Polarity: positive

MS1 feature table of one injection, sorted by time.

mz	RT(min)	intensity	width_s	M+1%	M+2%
318.299	5.54	1.1e4	3	20	-
272.200	5.55	2.3e4	3	-	-
459.377	5.55	7.9e3	3	27	-
256.168	5.55	6.6e3	2	-	-
603.533	5.55	4.2e3	120	45	-
256.954	5.56	3.7e3	42	-	-
288.200	5.57	1.0e4	3	17	-
288.197	5.58	9.0e3	3	19	-
236.999	5.58	4.9e3	5	-	-
455.383	5.59	9.9e3	2	25	-
426.261	5.60	1.2e4	3	21	-
103.075	5.61	3.7e3	3	-	-
382.317	5.62	1.7e4	3	22	-
262.637	5.62	8.1e3	3	-	-
175.133	5.62	8.0e3	3	11	-
552.261	5.62	1.6e4	2	26	-
468.531	5.62	1.6e4	2	-	-
295.608	5.62	9.2e3	3	32	-
569.250	5.62	4.9e3	3	27	-
450.294	5.62	4.4e3	2	-	-
177.955	5.62	4.3e3	7	-	-
490.290	5.63	3.1e4	2	19	-
287.622	5.63	3.8e3	2	-	-
339.267	5.64	6.5e3	3	23	-
431.246	5.64	6.4e3	2	23	-
236.643	5.64	1.9e4	3	-	-
472.272	5.64	8.8e3	3	28	-
477.252	5.64	5.8e3	3	-	-
245.647	5.64	5.7e3	3	32	-
237.140	5.64	5.0e3	3	-	-
319.158	5.64	3.7e3	2	-	-
227.636	5.65	8.8e3	2	-	-
452.274	5.66	4.2e3	3	21	-
518.320	5.66	7.0e3	3	33	-
350.255	5.66	5.2e3	5	31	-
605.549	5.67	6.0e3	75	-	-
384.296	5.68	3.9e3	3	-	-
228.270	5.69	1.3e4	2	-	-
516.306	5.69	4.6e3	3	23	-
711.459	5.69	4.5e3	3	51	-
282.903	5.70	4.2e3	12	-	-
215.092	5.71	5.6e3	68	-	-
241.175	5.71	4.0e3	3	-	-
300.288	5.72	2.1e4	3	-	-
301.296	5.72	3.7e3	3	-	-
322.270	5.72	1.0e4	3	21	-
485.332	5.72	4.9e3	3	29	-
264.268	5.72	4.1e3	2	-	-
252.266	5.73	4.0e3	3	-	-
149.060	5.74	1.1e4	3	-	-
625.246	5.74	3.7e3	3	40	-
237.002	5.75	4.3e3	3	-	-
416.338	5.76	2.9e4	3	25	3
605.549	5.76	6.1e3	12	-	-
358.166	5.76	3.9e3	3	-	-
454.330	5.76	4.1e3	3	30	-
358.170	5.76	4.0e3	3	-	-
454.325	5.77	4.9e3	3	25	-
410.268	5.77	1.4e4	3	22	8
474.256	5.77	4.6e3	3	-	-
311.259	5.77	4.5e3	4	-	-
242.285	5.78	1.5e4	3	18	-
410.264	5.78	1.5e4	3	22	8
447.180	5.78	6.6e3	3	-	-
245.615	5.78	6.3e3	3	-	-
490.225	5.78	4.8e3	3	27	-
325.197	5.78	3.7e3	3	-	-
267.648	5.80	5.7e3	2	-	-
476.315	5.80	4.6e3	3	-	-
494.551	5.80	2.8e4	2	4	-
578.276	5.80	2.2e4	3	29	7
275.644	5.80	7.0e3	3	26	-
595.265	5.80	6.7e3	3	26	-
300.626	5.80	5.1e3	3	23	-
308.617	5.81	1.1e4	3	35	-
258.653	5.81	9.1e3	2	35	-
317.110	5.81	4.0e3	3	57	-
513.293	5.81	3.7e3	2	-	-
259.150	5.81	3.6e3	2	-	-
261.186	5.81	4.4e3	3	-	-
258.278	5.82	1.4e4	3	-	-
265.213	5.82	3.8e3	4	-	-
304.300	5.82	1.3e4	3	23	-
260.638	5.82	5.7e3	3	-	-
482.324	5.83	2.7e4	3	20	5
272.936	5.84	7.3e3	3	-	-
391.248	5.84	5.5e3	3	24	-
322.295	5.84	6.0e3	3	24	-
277.236	5.85	6.6e3	3	21	-
282.903	5.85	3.8e3	11	-	-
256.299	5.85	5.4e3	3	-	-
343.245	5.86	1.9e4	3	18	-
511.158	5.86	1.6e4	3	25	5
321.262	5.86	1.1e4	3	-	-
527.130	5.86	1.0e4	3	-	-
325.198	5.86	4.7e3	3	18	-
302.305	5.87	5.1e3	3	20	-
272.933	5.87	7.3e3	9	-	-
279.233	5.88	5.1e3	3	-	-
337.272	5.88	4.0e3	6	-	-
415.354	5.88	1.3e4	2	23	-
478.291	5.88	6.6e3	3	29	-
355.207	5.88	4.3e3	3	-	-
361.273	5.89	6.0e3	5	-	-
391.243	5.90	7.1e3	7	29	-
502.295	5.90	8.3e3	2	-	-
568.334	5.90	6.5e3	3	33	-
279.647	5.91	2.6e4	3	29	-
604.292	5.91	5.1e3	3	36	-
542.320	5.91	9.1e3	3	27	-
321.623	5.91	4.6e3	3	-	-
544.337	5.92	1.8e4	3	25	-
291.646	5.92	6.4e3	3	33	-
545.340	5.92	5.2e3	2	-	-
291.196	5.93	9.5e3	3	-	-
442.352	5.93	8.2e3	3	27	-
440.277	5.94	7.2e3	3	28	-
125.085	5.94	3.8e3	8	-	-
369.351	5.95	8.4e3	67	-	-
436.281	5.95	6.2e3	3	-	-
504.305	5.96	1.7e4	3	24	-
566.275	5.96	1.0e4	3	26	-
482.551	5.96	6.6e3	2	-	-
302.615	5.96	5.4e3	3	31	-
526.291	5.97	3.0e4	2	26	5
61.008	5.97	8.2e3	174	-	-
236.999	5.97	4.7e3	42	-	-
503.184	5.97	3.7e3	3	33	-
398.326	5.98	1.8e4	3	25	-
570.282	5.98	7.0e3	4	32	-
527.302	5.98	5.6e3	3	-	-
371.262	5.98	3.8e3	4	-	-
303.648	5.99	1.9e4	3	37	-
266.638	5.99	5.9e3	2	-	-
337.272	5.99	9.0e3	4	23	-
500.271	5.99	6.6e3	3	-	-
516.240	5.99	6.4e3	3	21	-
579.293	5.99	6.3e3	4	35	-
590.319	5.99	6.3e3	3	37	-
99.513	5.99	5.1e3	34	-	-
473.197	6.00	1.1e4	3	23	-
457.399	6.00	1.1e4	3	29	-
258.626	6.00	8.4e3	3	29	-
497.197	6.00	5.2e3	3	24	-
635.248	6.00	5.2e3	4	-	-
460.278	6.00	4.9e3	2	-	-
524.271	6.00	4.0e3	3	-	-
508.340	6.01	5.7e3	3	26	-
160.084	6.01	3.9e3	3	-	-
362.889	6.01	2.8e4	2	-	-
318.878	6.01	1.3e4	2	-	-
188.919	6.01	1.3e4	1	-	-
316.055	6.01	1.2e4	2	-	-
101.949	6.01	1.1e4	1	-	-
231.908	6.01	9.3e3	21	-	-
100.110	6.01	5.4e3	2	-	-
77.038	6.01	4.0e3	1	-	-
303.192	6.02	2.4e4	2	-	-
603.292	6.02	2.3e4	4	-	-
659.249	6.02	1.2e4	4	31	8
643.280	6.02	1.2e4	4	30	26
319.159	6.02	1.0e4	3	15	-
361.275	6.02	5.7e3	5	37	-
321.624	6.02	2.1e4	3	-	-
271.660	6.02	2.0e4	3	44	-
520.752	6.02	1.9e4	2	-	-
566.322	6.02	1.9e4	3	28	-
330.126	6.02	1.5e4	4	35	-
621.287	6.02	1.5e4	3	-	-
459.355	6.02	1.3e4	3	-	-
539.313	6.02	1.2e4	2	63	-
279.821	6.02	9.6e3	2	-	-
322.130	6.02	8.5e3	3	-	-
313.635	6.02	8.2e3	2	42	-
628.291	6.02	6.9e3	4	31	-
627.294	6.02	6.8e3	3	-	-
588.315	6.02	5.6e3	3	43	-
288.635	6.02	4.6e3	2	-	-
551.313	6.02	3.9e3	2	-	-
327.076	6.03	5.3e3	4	19	-
177.954	6.03	4.7e3	23	-	-
436.282	6.04	1.5e4	4	22	-
546.354	6.05	8.3e3	2	30	-
125.082	6.07	4.1e3	11	-	-
289.153	6.07	3.8e3	2	-	-
272.933	6.07	6.9e3	4	-	-
330.338	6.09	9.8e3	3	20	-
303.232	6.09	5.1e3	3	24	-
616.346	6.09	5.9e3	4	28	-
229.140	6.09	4.7e3	51	-	-
126.990	6.09	4.5e3	6	-	-
448.341	6.10	1.6e4	3	28	-
386.325	6.10	5.3e3	3	31	-
282.903	6.10	3.9e3	3	-	-
239.966	6.10	7.6e3	15	-	-
466.294	6.11	7.2e3	2	23	-
235.169	6.12	1.5e4	3	-	-
468.344	6.12	9.2e3	3	26	-
231.621	6.12	5.8e3	3	-	-
446.262	6.12	3.7e3	3	-	-
273.646	6.12	1.4e4	3	28	-
479.259	6.13	1.2e4	3	-	-
530.323	6.13	6.1e3	4	25	-
126.994	6.13	4.1e3	2	-	-
81.521	6.14	2.4e4	161	-	-
301.074	6.14	4.2e3	49	-	-
449.199	6.14	7.4e3	3	18	-
466.327	6.14	7.0e3	2	-	-
246.623	6.15	1.6e4	3	22	-
492.240	6.15	8.4e3	3	21	-
319.224	6.15	4.4e3	3	-	-
570.355	6.15	1.2e4	3	24	-
476.272	6.15	1.1e4	3	28	-
327.231	6.15	6.2e3	3	-	-
506.360	6.15	6.0e3	3	-	-
546.356	6.15	5.0e3	3	-	-
494.294	6.16	4.6e3	2	-	-
304.656	6.16	3.8e3	2	48	-
457.201	6.16	5.1e3	3	-	-
484.278	6.16	4.0e3	3	27	-
295.194	6.17	7.6e3	3	16	-
259.661	6.17	6.2e3	3	-	-
318.623	6.17	5.6e3	3	-	-
318.120	6.17	5.4e3	3	-	-
586.307	6.17	4.8e3	2	35	-
358.204	6.17	4.4e3	4	-	-
280.671	6.17	4.0e3	2	-	-
374.186	6.17	3.8e3	3	40	-
309.625	6.17	3.0e4	3	30	-
534.295	6.17	2.8e4	2	21	8
518.551	6.17	2.5e4	2	-	-
597.282	6.17	2.3e4	3	30	-
603.298	6.17	2.2e4	3	24	7
240.099	6.17	2.1e4	3	-	-
478.328	6.17	1.9e4	3	-	-
515.813	6.17	1.9e4	3	35	-
276.654	6.17	1.8e4	3	28	-
268.660	6.17	1.8e4	3	29	-
496.859	6.17	1.6e4	2	36	-
459.250	6.17	1.5e4	3	-	-
336.221	6.17	1.5e4	3	18	-
301.634	6.17	1.2e4	3	38	-
564.314	6.17	9.9e3	4	37	25
507.327	6.17	5.9e3	2	66	-
406.758	6.17	5.6e3	3	43	-
317.179	6.17	4.9e3	4	-	-
502.343	6.17	4.9e3	2	-	-
356.530	6.17	4.8e3	2	45	-
665.259	6.17	4.1e3	3	-	-
374.192	6.17	3.7e3	3	-	-
279.092	6.18	1.1e4	43	-	-
564.319	6.18	8.9e3	4	-	-
335.189	6.18	7.2e3	4	-	-
269.647	6.18	4.3e3	2	-	-
291.231	6.19	9.6e3	3	20	-
504.345	6.19	5.2e3	3	22	-
760.587	6.21	5.2e3	4	45	-
332.332	6.22	5.2e3	3	27	-
217.104	6.22	3.8e3	34	-	-
126.990	6.22	4.1e3	5	-	-
272.933	6.23	6.2e3	6	-	-
237.002	6.23	4.1e3	2	-	-
90.507	6.24	1.3e4	50	-	-
359.188	6.24	7.0e3	3	26	-
285.221	6.24	6.2e3	4	22	-
99.513	6.24	5.2e3	17	-	-
225.911	6.24	4.6e3	76	-	-
184.984	6.24	4.5e3	51	-	-
337.273	6.24	3.8e3	3	23	-
504.309	6.24	8.4e3	3	26	-
337.103	6.24	3.8e3	5	-	-
796.540	6.25	1.4e4	3	40	10
642.362	6.25	4.6e3	7	-	-
125.086	6.25	4.4e3	5	-	-
319.653	6.26	7.2e3	3	29	-
327.230	6.26	6.3e3	7	25	-
292.654	6.26	1.4e4	3	31	-
757.469	6.26	1.4e4	3	-	-
548.296	6.26	3.7e3	3	-	-
331.178	6.27	3.9e3	3	-	-
291.253	6.27	2.8e4	2	17	-
336.309	6.27	2.0e4	2	19	-
568.335	6.27	1.5e4	2	26	-
279.096	6.27	9.1e3	3	-	-
151.096	6.27	7.3e3	2	-	-
288.600	6.27	6.9e3	3	-	-
329.208	6.27	5.2e3	2	-	-
782.562	6.27	4.1e3	3	38	-
316.229	6.27	3.6e3	3	-	-
622.200	6.27	3.6e3	2	-	-
247.125	6.28	2.6e4	3	-	-
335.278	6.28	2.2e4	2	-	-
255.628	6.28	2.1e4	3	-	-
490.222	6.28	1.4e4	3	21	-
538.245	6.28	1.4e4	2	33	-
282.277	6.28	1.1e4	3	-	-
510.212	6.28	5.9e3	3	-	-
265.596	6.28	5.6e3	3	-	-
380.334	6.28	5.4e3	2	-	-
560.223	6.28	4.9e3	2	-	-
375.204	6.28	4.8e3	4	-	-
474.261	6.28	4.7e3	2	-	-
467.206	6.28	4.5e3	2	-	-
729.418	6.28	3.7e3	4	-	-
473.268	6.28	2.7e4	2	43	-
454.679	6.28	2.4e4	2	-	-
945.520	6.28	1.1e4	2	45	-
433.230	6.28	9.2e3	3	-	-
472.213	6.28	8.8e3	3	-	-
247.637	6.28	6.2e3	2	-	-
604.303	6.28	4.9e3	2	43	-
465.276	6.28	4.6e3	2	50	-
691.461	6.28	4.5e3	3	-	-
431.186	6.28	4.5e3	4	-	-
317.209	6.28	3.9e3	2	-	-
513.261	6.29	2.0e4	3	41	-
259.147	6.29	1.0e4	2	-	-
739.906	6.29	4.7e3	2	78	-
521.331	6.29	4.5e3	2	-	-
907.571	6.29	3.9e3	3	-	-
486.301	6.29	2.1e4	2	63	-
505.275	6.29	8.5e3	2	47	-
472.770	6.29	7.7e3	2	-	-
647.436	6.29	7.5e3	3	-	-
463.762	6.29	5.6e3	3	54	-
474.746	6.29	4.8e3	3	-	-
506.276	6.29	4.2e3	2	-	-
993.121	6.30	7.9e3	2	44	-
971.596	6.30	7.0e3	2	60	26
760.924	6.30	4.8e3	2	87	-
792.929	6.30	4.2e3	2	-	-
366.341	6.30	4.1e3	2	-	-
570.269	6.30	3.8e3	3	-	-
259.658	6.31	2.8e4	3	39	-
258.643	6.31	1.6e4	3	-	-
374.189	6.31	1.3e4	4	42	-
482.737	6.31	1.2e4	3	44	-
521.641	6.31	1.0e4	3	80	-
752.940	6.31	7.3e3	2	48	-
159.946	6.31	6.4e3	3	-	-
730.398	6.31	6.2e3	2	73	-
685.391	6.31	5.8e3	3	-	-
136.931	6.31	4.9e3	5	-	-
989.590	6.31	4.9e3	2	-	-
982.126	6.31	4.3e3	2	59	-
502.106	6.31	2.3e4	2	-	-
525.299	6.31	1.9e4	3	43	-
499.471	6.31	1.7e4	2	-	-
797.476	6.31	1.6e4	3	83	-
557.799	6.31	1.6e4	3	49	-
499.581	6.31	1.5e4	2	-	-
522.797	6.31	1.3e4	3	37	-
805.465	6.31	1.3e4	3	-	-
297.146	6.31	1.2e4	3	34	-
763.263	6.31	1.2e4	2	86	-
771.964	6.31	1.0e4	2	84	-
997.674	6.31	8.7e3	3	-	-
543.274	6.31	8.3e3	3	59	-
485.777	6.31	7.8e3	3	-	-
796.974	6.31	7.8e3	3	-	-
926.514	6.31	6.9e3	3	47	-
260.658	6.31	6.9e3	4	-	-
773.964	6.31	6.6e3	2	69	-
275.634	6.31	6.5e3	3	-	-
730.407	6.31	6.3e3	3	72	-
140.543	6.31	6.3e3	4	-	-
500.982	6.31	6.1e3	2	-	-
290.176	6.31	5.1e3	3	-	-
362.520	6.31	4.6e3	3	-	-
200.974	6.31	4.0e3	4	-	-
500.680	6.32	2.6e4	2	-	-
269.647	6.32	2.5e4	3	-	-
500.856	6.32	2.3e4	2	-	-
289.177	6.32	2.3e4	3	42	-
280.671	6.32	2.1e4	2	57	-
177.957	6.32	1.8e4	4	-	-
351.203	6.32	1.6e4	3	59	-
534.791	6.32	1.3e4	3	30	16
516.047	6.32	9.4e3	2	-	-
268.318	6.32	9.3e3	3	-	-
342.335	6.32	9.2e3	3	-	-
557.290	6.32	8.1e3	4	-	-
641.366	6.32	7.5e3	3	-	-
291.618	6.32	7.1e3	3	29	-
270.144	6.32	7.1e3	3	-	-
336.220	6.32	6.3e3	3	-	-
298.144	6.32	5.5e3	4	51	-
296.056	6.32	5.3e3	4	-	-
507.557	6.32	5.2e3	2	-	-
516.644	6.32	4.5e3	2	75	-
326.109	6.32	4.2e3	5	-	-
783.962	6.32	4.1e3	3	101	-
552.263	6.32	4.1e3	3	-	-
681.417	6.32	3.9e3	2	133	-
791.950	6.32	3.7e3	3	-	-
478.551	6.32	3.6e3	1	-	-
444.367	6.32	1.6e4	3	25	-
565.781	6.32	1.3e4	3	19	-
277.665	6.32	1.2e4	3	31	-
603.412	6.32	8.3e3	4	-	-
